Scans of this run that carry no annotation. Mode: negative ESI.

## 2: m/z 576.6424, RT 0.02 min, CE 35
Ion m/z,Int.
54.6959,635
59.1349,697
59.5680,718
73.9943,752
77.7719,739
96.8317,793
403.5471,902
406.1709,895
425.3807,999

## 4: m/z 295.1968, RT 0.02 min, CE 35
Ion m/z,Int.
59.9360,775
186.8880,935
198.2513,919
202.0726,988
290.0873,999

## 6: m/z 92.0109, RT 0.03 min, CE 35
Ion m/z,Int.
52.0421,909
56.8156,763
73.8627,827
75.1170,749
77.6953,898
83.4820,999
86.5045,821
87.2401,911

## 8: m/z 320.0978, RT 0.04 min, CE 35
Ion m/z,Int.
68.9606,784
103.0722,999
188.8716,939
304.8290,910

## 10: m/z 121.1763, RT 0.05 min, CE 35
Ion m/z,Int.
50.3242,809
64.8051,999
64.9755,892
68.0770,952
69.1406,839
72.2460,845

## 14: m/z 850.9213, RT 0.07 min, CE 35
Ion m/z,Int.
64.0722,728
84.0312,724
179.9332,842
408.4732,777
492.9408,872
549.3846,999
574.6776,900
684.6501,864

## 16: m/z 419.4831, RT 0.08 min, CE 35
Ion m/z,Int.
53.7921,978
55.8460,999
56.3518,819
69.5123,920
112.8974,933
115.4249,978
190.9081,945
284.5077,972

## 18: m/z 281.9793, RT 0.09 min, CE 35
Ion m/z,Int.
51.8669,719
53.0969,753
75.8728,999
76.9998,917
92.2495,874

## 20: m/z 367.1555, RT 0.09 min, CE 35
Ion m/z,Int.
61.9973,717
189.8593,897
301.9289,999
307.1752,877
323.0850,878
359.7758,861

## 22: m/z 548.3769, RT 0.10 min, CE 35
Ion m/z,Int.
191.8045,857
256.7158,982
337.7160,878
386.6913,999

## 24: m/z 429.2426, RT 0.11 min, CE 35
Ion m/z,Int.
52.1264,648
53.1540,613
63.7498,777
82.0812,811
218.9319,999
284.6212,908

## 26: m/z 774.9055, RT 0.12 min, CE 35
Ion m/z,Int.
67.1512,999
77.0036,886
80.9800,882
109.2357,855
150.5488,951

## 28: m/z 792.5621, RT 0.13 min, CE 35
Ion m/z,Int.
56.9942,700
176.8893,955
192.8018,935
252.8972,963
271.0970,999

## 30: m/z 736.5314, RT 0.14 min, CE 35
Ion m/z,Int.
75.2776,778
107.0979,972
120.8916,834
132.4090,932
154.1090,871
213.5405,910
403.6097,999

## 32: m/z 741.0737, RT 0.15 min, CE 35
Ion m/z,Int.
72.9754,681
294.2873,894
470.8031,999
556.1143,862
573.5157,865

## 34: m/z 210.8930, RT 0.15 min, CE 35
Ion m/z,Int.
53.2455,825
56.4454,773
59.2319,925
60.3892,804
64.6447,932
67.3444,827
73.9212,878
74.8295,897
87.4807,981
113.3516,999
140.7015,947
180.8197,885

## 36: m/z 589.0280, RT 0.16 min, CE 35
Ion m/z,Int.
76.1993,793
95.4667,847
95.6976,774
106.0113,846
203.5632,788
415.0669,820
577.9035,999

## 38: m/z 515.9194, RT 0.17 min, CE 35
Ion m/z,Int.
56.9037,701
70.6543,716
110.6164,910
119.6893,898
143.4272,782
149.8953,794
448.1286,999

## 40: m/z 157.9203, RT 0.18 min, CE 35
Ion m/z,Int.
54.3231,799
60.2777,941
63.7973,913
64.1784,978
66.4184,983
68.8261,829
73.1318,854
75.5211,818
76.9632,930
83.9949,999

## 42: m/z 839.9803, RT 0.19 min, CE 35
Ion m/z,Int.
60.4181,754
62.7014,741
73.5454,857
76.2945,804
85.4655,746
141.6052,799
419.3899,906
559.2872,999

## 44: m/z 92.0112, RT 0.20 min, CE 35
Ion m/z,Int.
54.1299,843
56.8215,879
64.0851,999

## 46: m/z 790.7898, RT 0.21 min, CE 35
Ion m/z,Int.
57.0887,654
79.0708,610
80.8716,651
80.8793,827
149.9770,710
316.2233,747
555.2885,999

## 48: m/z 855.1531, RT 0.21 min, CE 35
Ion m/z,Int.
80.2434,771
80.6978,813
87.5488,796
89.5308,757
92.1905,748
312.5706,858
395.8034,929
807.4520,999

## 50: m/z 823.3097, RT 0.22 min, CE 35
Ion m/z,Int.
62.9332,694
65.0836,966
508.0312,802
677.7545,999

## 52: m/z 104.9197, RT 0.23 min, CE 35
Ion m/z,Int.
54.6117,575
60.4703,779
69.0701,999

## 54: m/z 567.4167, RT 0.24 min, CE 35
Ion m/z,Int.
57.4054,811
71.8128,895
87.9240,999
99.7943,944
180.5616,924
451.6563,964
499.0055,981

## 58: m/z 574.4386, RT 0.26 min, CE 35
Ion m/z,Int.
68.6180,835
70.2791,805
139.5121,911
164.5522,867
209.0970,999
209.5981,795
220.6860,946
290.8909,914
345.2881,945

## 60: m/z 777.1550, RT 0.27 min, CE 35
Ion m/z,Int.
177.0526,794
192.9097,872
199.2404,791
283.2068,947
339.8840,872
562.0825,999

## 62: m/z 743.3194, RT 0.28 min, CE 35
Ion m/z,Int.
62.3133,722
63.2347,807
66.8777,786
68.8239,677
104.5283,916
156.0134,999
189.7613,922
307.6554,914
385.6862,878

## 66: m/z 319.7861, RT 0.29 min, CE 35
Ion m/z,Int.
50.9026,594
55.7412,710
65.1901,835
78.3956,736
79.2941,735
96.1520,740
103.6839,691
124.5429,829
152.7107,779
161.9187,764
170.2021,762
172.2419,759
175.3260,999
284.3617,766

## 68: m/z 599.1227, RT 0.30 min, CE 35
Ion m/z,Int.
52.4639,641
52.4894,677
53.4314,674
61.2897,742
66.6706,740
73.4945,852
77.8037,861
82.5556,898
133.3830,793
357.6519,829
408.2980,945
581.9844,999

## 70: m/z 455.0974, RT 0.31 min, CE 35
Ion m/z,Int.
52.9291,659
94.8974,802
94.9852,770
102.0222,818
149.1736,839
247.2168,999
377.6789,949

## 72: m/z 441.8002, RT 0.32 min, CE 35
Ion m/z,Int.
57.1177,712
57.2399,754
88.3442,775
97.9796,832
134.7249,912
175.8108,769
365.5669,999

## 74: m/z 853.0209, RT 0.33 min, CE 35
Ion m/z,Int.
108.2600,863
232.8854,786
410.2471,908
418.3311,999

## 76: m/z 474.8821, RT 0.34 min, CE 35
Ion m/z,Int.
52.8429,693
62.6346,788
74.9832,765
88.7776,926
91.4960,879
334.4488,999

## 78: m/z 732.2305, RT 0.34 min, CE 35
Ion m/z,Int.
63.5117,819
77.5810,764
79.7069,850
174.4944,999
184.7680,880
209.1525,916
697.2433,972

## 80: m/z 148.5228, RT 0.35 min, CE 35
Ion m/z,Int.
51.6377,819
75.0090,852
101.5250,999

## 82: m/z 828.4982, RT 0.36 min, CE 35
Ion m/z,Int.
80.1125,854
266.9075,854
414.8415,921
708.6055,999

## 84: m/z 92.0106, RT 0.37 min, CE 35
Ion m/z,Int.
68.7738,857
78.7386,999

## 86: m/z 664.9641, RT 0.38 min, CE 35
Ion m/z,Int.
92.0789,790
192.1325,759
193.1911,999
233.9132,801
418.1797,740

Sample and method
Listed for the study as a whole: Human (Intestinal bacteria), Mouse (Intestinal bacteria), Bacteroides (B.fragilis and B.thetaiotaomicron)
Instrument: Thermo Q-Exactive HF
Sample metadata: method: HILIC-HRMS; treatment: 13C-labelled inulin tracer; material: microbial cells; time: 24 h
Title: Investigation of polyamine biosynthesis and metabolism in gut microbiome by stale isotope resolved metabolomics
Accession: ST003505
